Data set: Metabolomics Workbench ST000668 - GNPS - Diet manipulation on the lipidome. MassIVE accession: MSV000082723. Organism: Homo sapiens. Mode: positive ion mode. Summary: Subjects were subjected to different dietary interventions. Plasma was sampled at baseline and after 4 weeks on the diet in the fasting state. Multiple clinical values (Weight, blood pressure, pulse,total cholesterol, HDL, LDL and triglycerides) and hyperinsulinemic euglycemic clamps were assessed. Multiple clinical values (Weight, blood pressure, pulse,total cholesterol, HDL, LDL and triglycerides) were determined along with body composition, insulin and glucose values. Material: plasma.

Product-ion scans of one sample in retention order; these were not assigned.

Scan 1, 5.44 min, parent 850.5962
mz: 850.5905 832.5823 711.4911 698.5006 678.5037 184.0726 653.4387 621.3436 670.4645 791.5120
rel. int.: 100 56 30 29 22 20 18 9 5 4

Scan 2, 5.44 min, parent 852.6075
mz: 850.5900 832.5806 852.6042 834.5955 184.0726 711.4901 698.4954 678.5000 653.4365 791.5168
rel. int.: 100 71 68 53 36 20 18 14 14 7

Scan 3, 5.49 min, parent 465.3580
mz: 430.3750 432.3577 453.3314 465.3566 166.0616 165.0903 187.0357 166.0933 448.3489 167.0693
rel. int.: 100 55 54 11 10 9 6 4 3 3

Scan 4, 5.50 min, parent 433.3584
mz: 433.3567 352.3559 167.0677 166.0624 168.0714 138.0643 151.0800 57.0717 139.0681 137.0585
rel. int.: 100 48 22 12 7 5 5 4 4 3

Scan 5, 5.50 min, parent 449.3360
mz: 433.3576 352.3554 59.0620 167.0671 166.0618 168.0729 433.3854 449.3307 151.0742 169.0761
rel. int.: 100 52 45 21 15 13 8 7 6 6

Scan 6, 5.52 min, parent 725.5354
mz: 701.5545 184.0725 725.5405 666.4695 689.5522 124.9990 542.4820 683.5446 541.4670 699.3157
rel. int.: 100 92 13 2 2 2 1 1 1 1

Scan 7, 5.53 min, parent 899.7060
mz: 848.5707 613.5127 808.5789 453.3305 826.5878 899.6978 789.4962 665.5060 890.5673 873.5414
rel. int.: 100 63 53 47 35 28 25 14 12 8

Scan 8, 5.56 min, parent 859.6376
mz: 413.2641 469.3618 469.3257 799.5212 800.5210 301.1412 801.5743 676.5361
rel. int.: 100 15 6 2 2 2 2 1

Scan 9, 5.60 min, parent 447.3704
mz: 149.0226 279.0920 219.0557 429.3675 195.0156 237.0631 195.0532 71.0872 165.0891 289.1768
rel. int.: 100 72 43 41 22 18 16 14 14 13

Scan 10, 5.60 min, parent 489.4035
mz: 489.4010 59.0628 447.3452 429.3709 149.0227 279.0909 447.3759 219.0560 165.0898 431.3480
rel. int.: 100 57 20 19 11 11 8 7 5 4

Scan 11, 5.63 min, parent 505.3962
mz: 59.0627 203.1287 139.1143
rel. int.: 100 27 27

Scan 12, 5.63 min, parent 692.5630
mz: 692.5641 615.4870 184.0725 186.0758 185.0755 597.4772 650.5040 261.2108 615.5129 650.5897
rel. int.: 100 91 88 28 27 22 19 16 13 10

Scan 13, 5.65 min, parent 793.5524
mz: 778.5334 774.5566 184.0731 727.5700 723.5408 793.5425 775.5359 704.5115 664.4771 704.5676
rel. int.: 100 81 34 22 5 4 3 3 2 1

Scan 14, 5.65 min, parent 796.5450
mz: 778.5323 774.5585 796.5373 727.5707 184.0729 704.5191 723.5408 775.5305 613.4736 793.5498
rel. int.: 100 73 56 22 16 6 5 4 4 3

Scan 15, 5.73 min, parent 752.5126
mz: 752.5159 730.5342 693.4423 569.4501 184.0730 547.4682 146.9812 750.1010
rel. int.: 100 23 12 10 6 3 1 1

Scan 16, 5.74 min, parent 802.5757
mz: 219.1736 220.1770 785.5252 752.5153 729.4612 743.4559 784.5804 619.4660 799.9805 203.1422
rel. int.: 100 52 28 5 3 2 2 2 2 1

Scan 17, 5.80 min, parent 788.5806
mz: 730.5338 184.0715 770.5919 770.6136 603.5354 756.5416 185.0748 577.5092 771.5444 730.3165
rel. int.: 100 54 6 4 4 3 3 1 1 1

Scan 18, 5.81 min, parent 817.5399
mz: 219.1736 801.5466 817.5416 784.5203 730.5339 179.1054 744.4554 203.1430 184.0717 688.3920
rel. int.: 100 45 23 8 4 3 3 3 2 1

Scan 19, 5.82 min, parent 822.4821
mz: 822.4768 817.5417 801.5469 219.1730 730.5344 784.5204 744.4521 184.0717 179.1053 817.6671
rel. int.: 100 45 30 28 11 7 5 4 3 3

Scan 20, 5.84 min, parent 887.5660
mz: 603.5308 863.5588 627.5310 880.5839 822.4783 845.6133 341.3042 521.5060
rel. int.: 100 15 15 14 3 2 2 1

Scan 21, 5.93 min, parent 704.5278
mz: 184.0729 185.0754 686.5634 702.3190 124.9997 184.9598 86.0978
rel. int.: 100 26 7 5 4 3 1

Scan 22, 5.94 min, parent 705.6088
mz: 184.0727 185.0757 186.0770 687.5655 703.3160 124.9999
rel. int.: 100 27 8 2 2 2

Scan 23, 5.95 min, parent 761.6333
mz: 756.5499 703.5708 184.0728
rel. int.: 100 63 58

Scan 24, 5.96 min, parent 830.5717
mz: 830.5646 806.5648 184.0728 812.6038
rel. int.: 100 48 30 1

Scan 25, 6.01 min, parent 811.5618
mz: 793.5868 184.0719 185.0754 794.5648 611.5336 628.5317 780.5573 186.0770 807.5698 806.5609
rel. int.: 100 47 7 6 3 3 2 2 1 1

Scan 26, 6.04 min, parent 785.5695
mz: 785.5753 780.5489 184.0727 725.5524 185.0754 186.0770 666.4782 783.0602
rel. int.: 100 24 20 6 4 3 1 1

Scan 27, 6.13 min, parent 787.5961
mz: 782.5627 184.0724 787.5902 729.5825 124.9992 520.3358 502.3209 185.0755
rel. int.: 100 73 17 3 2 2 1 1

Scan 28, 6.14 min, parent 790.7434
mz: 782.5624 787.5895 369.3493 184.0722 404.3857 729.5859 649.5125 607.4658 783.5629 781.5471
rel. int.: 100 45 43 27 16 8 4 4 4 3

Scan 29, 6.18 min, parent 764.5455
mz: 764.5464 729.5856 184.0727 623.4988 579.5305 706.5344 711.5767 337.2718 725.5542 729.5107
rel. int.: 100 100 50 33 24 21 2 1 1 1

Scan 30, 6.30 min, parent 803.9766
mz: 783.5668 792.5703 782.5640 184.0725 784.5679 745.4729 621.4811 734.5552 185.0753 758.5641
rel. int.: 100 96 92 84 43 42 42 8 7 6

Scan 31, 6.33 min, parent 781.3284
mz: 184.0723 579.5312 758.5621 722.4766 598.4844 751.5581 721.4737 597.4808 760.5689 185.0755
rel. int.: 100 83 26 18 13 11 7 6 6 5

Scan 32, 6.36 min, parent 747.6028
mz: 720.5500 184.0724 185.0756 186.0764 124.9992 702.5601
rel. int.: 100 62 7 4 1 1

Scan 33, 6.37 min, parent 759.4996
mz: 184.0721 185.0744 757.1393 124.9997 184.9591 184.8622 497.3399 86.0976 496.3366 184.8498
rel. int.: 100 28 18 8 6 4 3 3 3 3

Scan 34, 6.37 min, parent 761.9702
mz: 184.0727 759.5670 185.0756 186.0768 124.9995 187.0796 759.1426
rel. int.: 100 34 24 9 3 1 1

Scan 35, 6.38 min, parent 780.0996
mz: 770.5636 758.5631 759.5676 184.0725 761.5742 766.5675 760.5678 721.4716 597.4819 581.5373
rel. int.: 100 98 80 77 59 42 40 32 27 24

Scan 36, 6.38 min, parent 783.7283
mz: 184.0721 185.0751 781.0593 780.5454 124.9995 184.9595 759.5665 758.5629 86.0974 497.3390
rel. int.: 100 31 12 6 4 3 2 2 2 2

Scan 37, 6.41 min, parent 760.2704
mz: 184.0728 185.0756 186.0773 758.1379 756.5493 124.9996 86.0973 184.9598 497.3410 757.1350
rel. int.: 100 39 16 7 6 5 2 1 1 1

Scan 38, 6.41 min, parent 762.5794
mz: 762.5773 760.5715 184.0726 185.0755 186.0768 759.5664 187.0803 124.9992 760.1390
rel. int.: 100 35 34 12 9 4 1 1 1

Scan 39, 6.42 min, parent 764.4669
mz: 762.5775 623.5015 579.5319 184.0722 760.5698 761.5724 186.0767 185.0756 759.5676
rel. int.: 100 26 20 11 10 4 4 3 1

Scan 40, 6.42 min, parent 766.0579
mz: 764.5350 762.5771 623.4999 579.5314 184.0722 625.5133 760.5721 624.5043 580.5340 761.5718
rel. int.: 100 98 73 49 28 14 9 6 4 3

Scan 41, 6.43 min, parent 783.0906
mz: 184.0725 185.0753 766.5665 781.0583 124.9994 764.5314 762.5771 623.4991 86.0974 780.0592
rel. int.: 100 13 4 4 4 3 3 2 2 1

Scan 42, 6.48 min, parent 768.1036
mz: 759.5670 761.5747 760.5699 758.5643 184.0724 579.5301 185.0755 627.5209 626.5184 186.0768
rel. int.: 100 80 58 57 51 38 8 6 4 3

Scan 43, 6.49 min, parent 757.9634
mz: 184.0725 756.1367 184.9594 575.4996 124.9995 185.0649 496.3358 185.1663 184.8632 716.5176
rel. int.: 100 20 8 7 7 6 6 5 5 4

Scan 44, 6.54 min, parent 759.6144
mz: 184.0718 185.0742 757.1349 124.9994 184.9590 184.8620 497.3389 86.0974 184.8492 496.3346
rel. int.: 100 32 17 7 6 3 3 3 3 2

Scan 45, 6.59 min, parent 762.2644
mz: 746.5651 184.0724 186.0764 185.0754 187.0795
rel. int.: 100 31 7 6 1

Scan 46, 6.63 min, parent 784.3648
mz: 184.0727 782.0701 185.0660 184.9592 124.9998 185.1670 184.8627 496.3379 184.8503 601.5143
rel. int.: 100 27 8 8 7 6 5 4 3 3

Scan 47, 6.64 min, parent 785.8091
mz: 184.0730 185.0755 783.0709 125.0000 184.9605 184.8502 86.0980 184.8646 602.5188 497.3416
rel. int.: 100 29 14 5 5 2 2 2 1 1

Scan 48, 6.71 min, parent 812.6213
mz: 792.5858 184.0730 185.0758 186.0766 784.5818 772.5765 809.9961
rel. int.: 100 50 8 3 3 2 2

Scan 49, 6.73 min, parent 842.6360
mz: 834.5974 784.5812 184.0727 842.6317 818.6017
rel. int.: 100 91 24 22 1

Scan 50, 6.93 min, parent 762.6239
mz: 184.0726 185.0755 186.0771 758.5645 760.1436 124.9994 385.2715
rel. int.: 100 33 13 7 7 2 1

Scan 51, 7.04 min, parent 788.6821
mz: 184.0726 185.0755 186.0773 786.0788 786.5938 124.9996
rel. int.: 100 32 15 9 7 3

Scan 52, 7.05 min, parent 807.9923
mz: 788.6030 184.0731 787.5995 786.5952 185.0763 749.5052 186.0771 625.5142 124.9998 603.5295
rel. int.: 100 60 16 14 14 6 5 5 1 1

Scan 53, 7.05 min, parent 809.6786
mz: 184.0733 788.6038 786.5976 750.5098 787.6010 626.5153 749.5041 625.5148 807.5861 791.6371
rel. int.: 100 15 11 9 9 6 5 4 3 2

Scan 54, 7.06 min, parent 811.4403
mz: 184.0726 185.0755 808.9992 124.9994
rel. int.: 100 19 8 2

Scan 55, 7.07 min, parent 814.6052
mz: 811.6003 184.0732 814.6125 185.0757 186.0771 124.9997
rel. int.: 100 53 52 10 2 1

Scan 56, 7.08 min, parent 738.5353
mz: 547.4679 738.5391 285.2407 337.2727 361.2709 582.5042 378.2734 597.5251 311.2566 339.2962
rel. int.: 100 67 45 40 28 27 22 14 9 7

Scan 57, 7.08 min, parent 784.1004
mz: 768.5772 627.5302 184.0725 341.3033 738.5393 547.4666 185.0753 782.0624 760.5745
rel. int.: 100 56 55 5 3 2 2 1 1

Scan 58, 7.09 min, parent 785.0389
mz: 184.0727 768.5803 627.5295 185.0754 782.5579 760.5715 124.9995 761.5768 782.0743
rel. int.: 100 55 28 5 3 2 2 2 1

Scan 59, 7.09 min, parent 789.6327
mz: 184.0730 784.5817 185.0759 785.5837 186.0771 768.5762 787.0670 627.5310 786.5947
rel. int.: 100 65 33 29 23 12 6 5 5

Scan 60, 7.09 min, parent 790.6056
mz: 790.6082 184.0728 185.0759 186.0770 788.6000 784.5769 187.0806 785.5802 787.0861 786.5950
rel. int.: 100 45 16 14 4 3 2 1 1 1

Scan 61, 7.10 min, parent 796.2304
mz: 790.6082 789.6050 184.0726 787.6001 788.6023 786.5958 185.0755 186.0772 655.5554 784.5737
rel. int.: 100 97 91 83 52 47 10 5 4 2

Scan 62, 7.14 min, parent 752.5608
mz: 752.5558 744.5768 603.5328 611.5369 389.3037 363.2884 364.2601 184.0730 390.2753 369.3488
rel. int.: 100 76 66 24 22 13 8 6 6 1

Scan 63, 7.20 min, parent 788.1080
mz: 184.0730 185.0759 186.0774 124.9997 786.0742 785.0717 264.2677 534.5204 86.0975
rel. int.: 100 28 5 4 3 3 2 2 2

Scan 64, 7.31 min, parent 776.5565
mz: 776.5627 770.5983 385.2722 392.2906 184.0725 629.5456 635.5345 744.5833 508.2775 185.0752
rel. int.: 100 54 28 13 13 10 7 3 2 1

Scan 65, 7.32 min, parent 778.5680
mz: 778.5678 776.5644 637.5497 385.2714 392.2901 770.5994 389.3022 387.2842 635.5335 184.0724
rel. int.: 100 71 43 19 10 9 7 6 5 4

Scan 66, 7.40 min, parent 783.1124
mz: 184.0728 759.6315 741.6230 185.0750 762.6000 124.9998
rel. int.: 100 75 3 3 2 2

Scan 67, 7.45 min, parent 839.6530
mz: 184.0725 185.0755 836.9373
rel. int.: 100 10 3

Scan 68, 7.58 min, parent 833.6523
mz: 833.6468 764.6030 774.5719 650.5804 184.0728 775.6139 185.0757 830.9811 746.6019 788.6097
rel. int.: 100 34 19 11 4 1 1 1 1 1

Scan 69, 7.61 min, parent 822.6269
mz: 822.6315 184.0726 788.6106 764.6013 819.9965 763.5868
rel. int.: 100 18 10 1 1 1

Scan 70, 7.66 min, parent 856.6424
mz: 838.6245 856.6360 184.0721 798.6245 772.6147
rel. int.: 100 38 17 3 1

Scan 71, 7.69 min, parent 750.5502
mz: 663.4498 750.5525 607.3867 551.3242 495.2634 680.4772 439.2010 88.1129 383.1389
rel. int.: 100 37 37 33 28 8 6 3 2

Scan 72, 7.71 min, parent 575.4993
mz: 575.4947 57.0709 67.0555
rel. int.: 100 10 4

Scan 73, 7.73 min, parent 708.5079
mz: 663.4482 601.5149 607.3876 495.2621 551.3257 708.5070 636.5520 339.2872 337.2716 439.1995
rel. int.: 100 49 37 32 30 28 23 11 10 9

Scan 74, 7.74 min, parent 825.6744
mz: 825.6677 721.5010 184.0723 663.4456 721.5772 708.5057 580.5340 607.3862 601.5144 551.3246
rel. int.: 100 62 31 18 9 8 6 6 5 4

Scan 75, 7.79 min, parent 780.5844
mz: 780.5777 601.5148 389.3026 392.2904 639.5653 619.5219 721.4713 597.4809 184.0717 512.3095
rel. int.: 100 24 20 8 7 6 4 3 2 1

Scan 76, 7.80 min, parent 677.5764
mz: 641.5044 413.2664 59.0627 677.5848 651.5654 369.3419 639.4430 383.3386 651.4980 651.5268
rel. int.: 100 13 11 5 4 3 2 2 1 1

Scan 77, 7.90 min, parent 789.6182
mz: 184.0728 773.6420 185.0755 186.0770 579.5297 771.6610 787.1332 391.2825
rel. int.: 100 79 18 5 4 3 2 2

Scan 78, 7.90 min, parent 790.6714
mz: 790.6633 184.0726 185.0757 773.6370 186.0764 771.6558 788.6623 124.9990 772.6458
rel. int.: 100 72 18 15 8 3 2 1 1

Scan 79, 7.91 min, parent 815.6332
mz: 184.0733 813.6791 185.0758 186.0771 795.6677 797.6761 813.0663 124.9992
rel. int.: 100 66 11 3 3 2 2 1

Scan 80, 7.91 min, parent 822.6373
mz: 815.6829 822.6362 184.0728 813.6762 185.0758 186.0774 815.5961 797.6768 814.6776 809.6422
rel. int.: 100 36 35 10 6 2 2 2 1 1

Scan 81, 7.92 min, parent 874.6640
mz: 835.6608 815.6815 776.5850 822.6326 874.6641 652.5943 184.0718 813.6763 787.6607 835.5920
rel. int.: 100 27 24 18 17 15 5 2 2 1

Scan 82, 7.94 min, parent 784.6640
mz: 748.6140 766.6485 184.0725 604.5977 784.6548 551.4975 607.5615 264.2679 586.5876 313.2724
rel. int.: 100 91 43 39 39 28 25 24 11 9

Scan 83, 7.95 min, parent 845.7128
mz: 809.6431 787.6610 750.5703 626.5761 184.0726 845.7098 809.5756 787.5927
rel. int.: 100 43 27 16 9 7 3 3

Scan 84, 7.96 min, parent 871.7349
mz: 813.6768 787.6599 809.6423 184.0724 750.5728 871.7287 845.7100 626.5803 813.6138 845.6081
rel. int.: 100 79 65 35 17 17 16 8 4 3

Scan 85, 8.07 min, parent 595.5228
mz: 149.0223 576.5665 391.2836 236.2357 369.3506 167.0331 279.1556 577.5748 191.0676 209.0795
rel. int.: 100 33 26 24 21 17 14 11 10 9

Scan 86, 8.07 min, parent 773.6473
mz: 773.6376 617.5058 643.5223 184.0717 576.5662 391.2823 577.5647 369.3481 594.5790 236.2357
rel. int.: 100 81 63 39 14 8 7 6 4 4

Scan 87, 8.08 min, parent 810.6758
mz: 774.6329 184.0724 773.6382 617.5037 751.5742 643.5222 792.6637 627.5823 630.6154 751.5322
rel. int.: 100 39 35 17 16 15 12 8 4 2

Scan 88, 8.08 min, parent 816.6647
mz: 184.0728 813.6786 185.0753 795.6688 186.0762 758.5697 124.9995
rel. int.: 100 90 5 4 3 2 1

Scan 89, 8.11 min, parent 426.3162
mz: 216.9790 264.2660 258.0403 262.2514 300.0850 184.0686 198.9662 259.0258 241.0096 190.9649
rel. int.: 100 46 37 36 28 26 25 25 18 16

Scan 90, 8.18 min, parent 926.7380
mz: 815.6859 926.7280 184.0730 891.6974 873.6915 815.6225 185.0762 611.4636 599.4975 797.6694
rel. int.: 100 30 16 5 3 3 3 3 2 1

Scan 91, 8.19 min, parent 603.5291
mz: 475.4121 419.3498 548.5011 603.5309 149.0600 531.4717 167.0698 163.1117 219.1748 205.1229
rel. int.: 100 86 62 34 22 9 9 6 4 3

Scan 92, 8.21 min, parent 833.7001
mz: 798.6323 833.7050 780.6669 184.0729 618.6143 264.2681 603.5287 602.5832 600.6039 548.4988
rel. int.: 100 60 46 24 20 10 8 8 6 5

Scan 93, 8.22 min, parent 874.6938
mz: 833.7040 798.6299 184.0728 780.6654 816.6463 618.6141 547.4675 629.4727 577.4413 603.5327
rel. int.: 100 64 55 30 17 11 6 6 5 5

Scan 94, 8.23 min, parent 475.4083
mz: 413.2635 149.0227 436.3394 279.1641 391.2860 167.0331 149.0564 121.0644 167.0668
rel. int.: 100 35 30 23 18 8 8 4 3

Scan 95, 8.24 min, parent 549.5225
mz: 476.4171 149.0585 420.3511 413.2609 167.0698 150.0622 419.3465 168.0732 149.0234 107.0500
rel. int.: 100 67 67 54 32 26 25 14 12 11

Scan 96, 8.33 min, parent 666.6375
mz: 590.5822 628.5478 666.6365 236.2367 631.5609 648.6257 608.5920 355.2803 411.3449 383.3143
rel. int.: 100 41 36 31 30 21 20 19 17 17

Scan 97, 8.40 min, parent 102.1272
mz: 102.1291 60.0835 60.0463 58.0665 57.0711 53.0098
rel. int.: 100 74 62 3 2 2

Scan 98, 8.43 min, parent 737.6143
mz: 701.5413 616.5978 369.3498 737.6155 696.5877 634.6085 262.2519 333.2032 59.0630 598.5899
rel. int.: 100 91 77 41 33 21 16 12 12 10

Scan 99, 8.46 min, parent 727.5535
mz: 727.5579 619.5226 369.3498 579.5314 722.5999 687.5692 359.2178 722.5050 370.3546 669.5487
rel. int.: 100 78 67 54 25 9 5 5 4 4

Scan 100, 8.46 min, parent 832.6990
mz: 727.5558 832.6880 619.5239 797.6606 727.6381 369.3497 579.5296 722.6017 359.2178 184.0726
rel. int.: 100 41 33 31 30 22 22 13 8 7
